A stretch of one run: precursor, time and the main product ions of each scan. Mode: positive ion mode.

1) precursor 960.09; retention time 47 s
# large
959.96
# small
274.97 / 294.22 / 537.78 / 653.77 / 715.60 / 717.09 / 761.98 / 770.06 / 828.74 / 919.95 / 957.99

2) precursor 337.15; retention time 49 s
# large
144.68 / 242.00 / 270.99 / 276.11 / 277.21 / 278.21 / 279.23 / 298.91 / 311.18 / 337.10
# small
75.78 / 174.86 / 335.25

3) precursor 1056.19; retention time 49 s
# large
175.04 / 263.91 / 571.52 / 608.80 / 729.93 / 844.81 / 944.00 / 944.98 / 945.02 / 1019.42
# small
648.42 / 682.11 / 773.94 / 921.99

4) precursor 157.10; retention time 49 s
# large
157.08
# small
75.92 / 100.19 / 112.09 / 127.19 / 129.61 / 139.11

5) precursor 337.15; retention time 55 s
# large
111.50 / 164.60 / 316.89 / 337.10 / 337.24
# small
84.55 / 94.55 / 170.95 / 271.10 / 294.36 / 296.21 / 312.19 / 335.22 / 337.20 / 337.27

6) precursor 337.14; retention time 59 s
# large
337.10
# small
133.09 / 172.11 / 223.11 / 265.14 / 273.21 / 292.90 / 293.95 / 318.12 / 327.13 / 331.36 / 335.22 / 337.16 / 337.23

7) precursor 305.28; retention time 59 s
# large
94.77 / 121.04 / 237.07 / 249.19 / 303.17 / 305.14 / 305.25
# small
191.97 / 280.13

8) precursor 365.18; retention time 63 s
# large
317.39 / 319.16 / 353.94 / 365.14
# small
84.29 / 133.36 / 196.13 / 243.11 / 302.02 / 316.88 / 319.41 / 321.27 / 321.85 / 325.88 / 325.91 / 327.16 / 345.25 / 347.28 / 350.44 / 357.73 / 363.06 / 363.21 / 365.21

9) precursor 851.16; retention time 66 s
# large
146.14 / 178.09 / 230.92 / 236.97 / 299.92 / 317.19 / 328.99 / 370.98 / 391.96 / 411.94 / 428.14 / 472.02 / 564.97 / 675.95 / 676.06 / 676.99 / 693.99 / 696.98 / 740.35 / 749.93 / 807.99 / 809.00 / 851.06
# small
268.22 / 678.00 / 709.36 / 765.35 / 821.26

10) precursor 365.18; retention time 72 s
# large
94.01 / 179.09 / 183.14 / 298.86 / 331.98 / 335.33 / 363.30 / 365.13
# small
363.26

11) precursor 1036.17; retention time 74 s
# large
549.85 / 723.02 / 768.01 / 785.04 / 849.00 / 922.03 / 943.98 / 944.06 / 945.00 / 958.52
# small
184.09 / 657.87 / 732.95 / 790.01 / 950.48

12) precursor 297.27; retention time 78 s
# large
102.67 / 138.05 / 186.14 / 239.23 / 242.97 / 251.20 / 257.25 / 261.22 / 295.18 / 297.23
# small
115.95 / 257.47 / 280.98

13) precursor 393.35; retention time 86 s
# large
121.03 / 303.15 / 355.91 / 393.29
# small
149.02 / 168.06 / 255.08 / 257.10 / 298.93 / 312.96 / 329.18 / 345.22 / 356.01 / 393.17

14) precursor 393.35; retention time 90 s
# large
125.71 / 149.02 / 168.04 / 239.10 / 271.91 / 279.19 / 300.93 / 302.89 / 327.15 / 327.18 / 386.22 / 391.36 / 393.29
# small
204.61 / 267.02 / 312.17 / 373.24

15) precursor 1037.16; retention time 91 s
# large
440.78 / 580.79 / 590.82 / 827.28 / 831.66 / 864.44 / 922.01 / 925.32 / 943.99 / 944.05 / 973.68
# small
94.02 / 488.80 / 730.22 / 862.96 / 922.99

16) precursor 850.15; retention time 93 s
# large
119.46 / 120.07 / 120.26 / 178.98 / 200.47 / 236.96 / 294.94 / 344.86 / 354.88 / 430.85 / 449.97 / 506.00 / 548.78 / 563.96 / 564.06 / 634.90 / 643.48 / 651.13 / 657.00 / 675.98 / 807.32 / 808.01 / 846.34 / 850.05
# small
350.03 / 353.02 / 566.97 / 666.14

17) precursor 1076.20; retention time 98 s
# large
154.09 / 157.08 / 159.07 / 582.17 / 659.98 / 747.93 / 792.09 / 839.48 / 868.94 / 888.97 / 931.75 / 943.41 / 943.99 / 944.99
# small
158.08 / 732.16 / 758.22 / 801.12 / 960.81 / 969.89 / 984.60

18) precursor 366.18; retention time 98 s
# large
100.39 / 161.01 / 235.30 / 254.22 / 322.21 / 323.87 / 340.04 / 366.14
# small
260.86 / 297.16 / 341.23

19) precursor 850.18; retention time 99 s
# large
115.07 / 183.97 / 247.93 / 248.93 / 299.93 / 318.92 / 337.96 / 386.99 / 391.93 / 464.88 / 502.00 / 511.77 / 543.81 / 543.95 / 584.03 / 609.82 / 635.98 / 675.97 / 677.96 / 678.90 / 747.42 / 775.69 / 789.36 / 792.95 / 799.55 / 808.00 / 809.04 / 850.04

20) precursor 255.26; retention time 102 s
# large
125.10 / 136.12 / 167.92 / 171.81 / 199.93 / 212.05 / 216.91 / 216.94 / 219.21 / 234.95 / 237.22 / 240.59 / 252.95 / 255.07
# small
215.98 / 219.83 / 227.85 / 237.57 / 255.20

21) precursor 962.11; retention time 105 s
# large
705.82 / 959.96
# small
87.48 / 115.05 / 147.00 / 247.09 / 304.86 / 419.51 / 492.89 / 560.34 / 655.64 / 716.00 / 800.38 / 860.65 / 922.02 / 951.62 / 958.97 / 959.58 / 960.06 / 961.96

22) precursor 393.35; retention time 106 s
# large
134.95 / 134.99 / 149.02 / 192.86 / 194.98 / 215.05 / 280.16 / 283.29 / 307.13 / 312.16 / 329.17 / 346.96 / 348.21 / 352.20 / 370.19 / 393.29 / 393.33
# small
329.68

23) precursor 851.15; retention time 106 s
# large
238.96 / 328.96 / 442.02 / 464.83 / 543.95 / 565.95 / 603.51 / 618.77 / 647.86 / 669.90 / 675.99 / 677.99 / 693.99 / 726.28 / 729.80 / 735.36 / 747.33 / 749.17 / 752.21 / 805.91 / 808.00 / 808.04 / 808.09 / 837.25 / 851.04
# small
247.93 / 426.99 / 810.02

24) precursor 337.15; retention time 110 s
# large
236.90 / 262.93 / 272.56 / 321.23 / 337.10 / 337.22
# small
97.54 / 137.04 / 145.85 / 169.25 / 184.05 / 201.13 / 206.10 / 265.15 / 275.42 / 279.10 / 311.19 / 326.56 / 327.99 / 328.10 / 335.22 / 336.91

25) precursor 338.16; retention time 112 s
# large
75.09 / 75.37 / 88.13 / 112.55 / 125.49 / 145.18 / 218.02 / 269.14 / 271.03 / 271.84 / 292.91 / 293.90 / 295.90 / 302.96 / 318.87 / 336.21 / 338.10 / 338.16 / 338.20
# small
264.68

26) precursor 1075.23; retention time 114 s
# large
157.05 / 157.08 / 465.21 / 943.97
# small
159.26 / 189.19 / 682.02 / 803.16 / 811.47 / 816.50 / 822.15 / 828.88 / 861.97 / 924.95 / 929.02 / 944.02 / 945.98 / 993.81

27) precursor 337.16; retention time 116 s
# large
102.99 / 193.90 / 220.83 / 294.74 / 295.61 / 318.24 / 334.31 / 337.11
# small
133.08 / 158.93 / 164.93 / 182.52 / 201.96 / 285.28 / 294.10 / 314.14 / 335.17 / 335.30

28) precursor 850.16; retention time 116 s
# large
93.05 / 284.03 / 299.92 / 318.93 / 319.94 / 324.13 / 337.94 / 431.94 / 510.71 / 543.97 / 563.97 / 638.04 / 673.00 / 673.92 / 775.71 / 794.32 / 807.99 / 850.07
# small
248.91 / 481.51 / 526.63 / 564.97 / 718.85 / 766.92 / 808.99 / 809.04 / 850.28

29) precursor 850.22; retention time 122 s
# large
234.96 / 299.96 / 306.93 / 359.06 / 389.95 / 583.99 / 673.27 / 675.97 / 676.02 / 695.99 / 727.83 / 732.17 / 787.13 / 807.98 / 808.01 / 809.05 / 814.25 / 850.04 / 850.14
# small
379.01 / 564.96 / 587.19 / 635.95 / 688.60 / 808.60 / 808.97 / 810.77 / 811.11

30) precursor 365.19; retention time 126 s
# large
245.06 / 253.91 / 280.86 / 281.17 / 301.08 / 306.25 / 327.12 / 331.88 / 339.22 / 363.17 / 365.14 / 365.19
# small
100.76 / 332.84 / 365.42

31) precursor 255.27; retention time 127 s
# large
95.10 / 97.11 / 109.13 / 121.10 / 121.99 / 149.13 / 155.11 / 163.15 / 187.17 / 195.12 / 195.94 / 197.02 / 205.91 / 233.03 / 234.93 / 234.95 / 238.93 / 252.95 / 252.98 / 253.11 / 255.21
# small
217.17

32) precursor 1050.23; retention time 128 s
# large
129.05 / 132.11 / 399.06 / 446.19 / 530.86 / 563.14 / 635.34 / 708.90 / 819.07 / 854.29 / 870.53 / 943.98 / 944.96 / 987.72 / 988.50 / 1005.96 / 1006.01 / 1039.59 / 1047.93 / 1048.02
# small
161.96 / 633.86 / 816.70 / 859.31

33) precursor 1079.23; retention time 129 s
# large
133.70 / 154.05 / 154.10 / 157.08 / 159.09 / 575.08 / 640.82 / 810.73 / 902.62 / 914.55 / 943.98 / 944.98 / 946.08 / 973.24
# small
134.91 / 407.96 / 490.94 / 835.61 / 914.27 / 1045.99

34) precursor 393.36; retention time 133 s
# large
142.95 / 202.11 / 236.96 / 285.17 / 311.18 / 364.24 / 369.24 / 393.23 / 393.30

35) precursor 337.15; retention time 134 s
# large
337.10
# small
106.72 / 216.39 / 225.20 / 257.55 / 273.08 / 292.91 / 295.13 / 300.13 / 310.82 / 311.21 / 311.88 / 312.19 / 313.15 / 317.12 / 317.22 / 331.22 / 334.99 / 335.22 / 337.04 / 337.23

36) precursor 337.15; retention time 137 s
# large
246.53 / 258.97 / 278.55 / 280.19 / 291.06 / 295.20 / 300.97 / 301.21 / 313.93 / 334.48 / 335.22 / 336.92 / 336.97 / 337.10
# small
222.00 / 270.91 / 309.17 / 319.29 / 334.31 / 337.02 / 337.19 / 337.28 / 337.31

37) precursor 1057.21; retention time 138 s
# large
488.92 / 677.98 / 790.00 / 806.28 / 862.07 / 934.18 / 943.99 / 944.08 / 945.00 / 949.82 / 991.05 / 1000.64 / 1010.09 / 1015.94 / 1021.94
# small
177.54 / 242.60 / 349.34 / 360.04 / 667.15 / 790.05 / 792.93 / 951.39 / 957.75

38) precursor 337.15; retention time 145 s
# large
337.10
# small
81.38 / 125.52 / 156.93 / 162.97 / 199.23 / 199.37 / 200.80 / 214.10 / 227.13 / 247.18 / 278.25 / 288.08 / 293.18 / 294.22 / 306.88 / 311.18 / 317.27 / 332.04

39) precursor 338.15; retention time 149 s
# large
197.12 / 258.05 / 259.18 / 281.14 / 283.16 / 295.19 / 297.09 / 321.20 / 336.20 / 336.27 / 338.06 / 338.10 / 338.15 / 338.21

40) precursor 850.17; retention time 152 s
# large
380.07 / 440.43 / 470.95 / 483.00 / 523.98 / 535.29 / 580.57 / 603.29 / 636.84 / 672.55 / 675.95 / 676.62 / 755.82 / 765.64 / 765.85 / 807.99 / 808.09 / 808.99 / 809.99 / 840.96 / 850.05 / 850.36
# small
587.43 / 731.67 / 731.71 / 808.21

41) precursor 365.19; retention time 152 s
# large
299.20 / 321.21 / 363.04 / 363.16 / 365.13
# small
76.30 / 90.62 / 116.21 / 188.85 / 226.95 / 231.76 / 243.10 / 281.14 / 300.89 / 307.07 / 318.86 / 337.20 / 337.79 / 347.57 / 362.34 / 363.27

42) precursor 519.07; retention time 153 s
# large
125.04 / 265.12 / 276.90 / 289.10 / 365.13 / 437.23 / 450.94 / 481.18 / 489.49 / 498.50 / 498.54 / 499.00 / 507.51 / 507.99
# small
131.58 / 508.18

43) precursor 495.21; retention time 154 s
# large
290.87 / 336.54 / 375.20 / 495.16
# small
125.75 / 128.52 / 387.10 / 415.18

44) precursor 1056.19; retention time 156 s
# large
139.01 / 219.22 / 415.11 / 782.73 / 835.01 / 838.93 / 848.18 / 922.99 / 943.98 / 944.20 / 944.97 / 962.04 / 996.52 / 997.09 / 1020.26
# small
488.24 / 755.82 / 771.65 / 872.02 / 924.38 / 944.11 / 945.67 / 946.83 / 947.56 / 968.10 / 991.64 / 992.60

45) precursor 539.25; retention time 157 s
# large
244.89 / 265.41 / 326.81 / 339.49 / 360.92 / 368.92 / 411.89 / 422.84 / 446.90 / 472.96 / 480.49 / 489.46 / 498.49 / 507.50 / 510.00 / 519.01 / 539.17
# small
409.03 / 412.13 / 412.30

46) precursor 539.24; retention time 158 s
# large
174.99 / 226.95 / 480.48 / 484.90 / 498.49 / 499.50 / 507.50 / 510.01 / 510.19 / 518.51 / 539.17
# small
137.38 / 203.06 / 223.04 / 284.92 / 287.14 / 304.55 / 364.96 / 369.12 / 397.79 / 420.22 / 454.93 / 489.50 / 489.67 / 499.02 / 501.23 / 520.01 / 525.95

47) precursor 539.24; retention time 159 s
# large
239.09 / 260.85 / 356.04 / 371.16 / 419.22 / 421.22 / 427.31 / 451.49 / 459.28 / 480.47 / 489.91 / 490.85 / 498.50 / 499.15 / 499.47 / 507.49 / 518.14 / 539.17
# small
120.15 / 303.14 / 339.06 / 374.94 / 452.87 / 493.08 / 501.53 / 505.27 / 507.57 / 519.00

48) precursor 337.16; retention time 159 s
# large
251.88 / 276.22 / 294.24 / 299.18 / 314.14 / 337.10
# small
109.10 / 117.08 / 134.29 / 183.26 / 195.82 / 227.15 / 244.99 / 257.26 / 271.71 / 275.20 / 281.79 / 311.19 / 333.99 / 335.22

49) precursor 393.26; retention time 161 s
# large
393.21
# small
108.10 / 149.03 / 167.03 / 186.26 / 188.43 / 232.01 / 253.59 / 258.96 / 265.07 / 308.07 / 308.20 / 320.89 / 323.49 / 326.73 / 347.19 / 350.91 / 352.44 / 353.20 / 365.20 / 370.05 / 391.71 / 393.08 / 393.29 / 393.32 / 393.66

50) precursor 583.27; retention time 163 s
# large
206.99 / 216.90 / 334.90 / 369.31 / 383.01 / 436.93 / 450.17 / 455.30 / 463.25 / 465.25 / 522.21 / 526.51 / 557.90 / 559.18 / 563.96 / 583.20
# small
217.14 / 287.14 / 337.95 / 426.02 / 438.95 / 464.24 / 466.46 / 466.99 / 537.96 / 562.56 / 570.69 / 582.94

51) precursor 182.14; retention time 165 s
# large
112.99 / 113.71 / 116.93 / 141.96 / 146.97 / 182.11
# small
120.07 / 124.88 / 152.10 / 157.08

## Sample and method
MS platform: maXis
Preparation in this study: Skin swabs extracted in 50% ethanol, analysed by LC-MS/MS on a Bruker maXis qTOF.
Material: beauty product
Run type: standard
Title: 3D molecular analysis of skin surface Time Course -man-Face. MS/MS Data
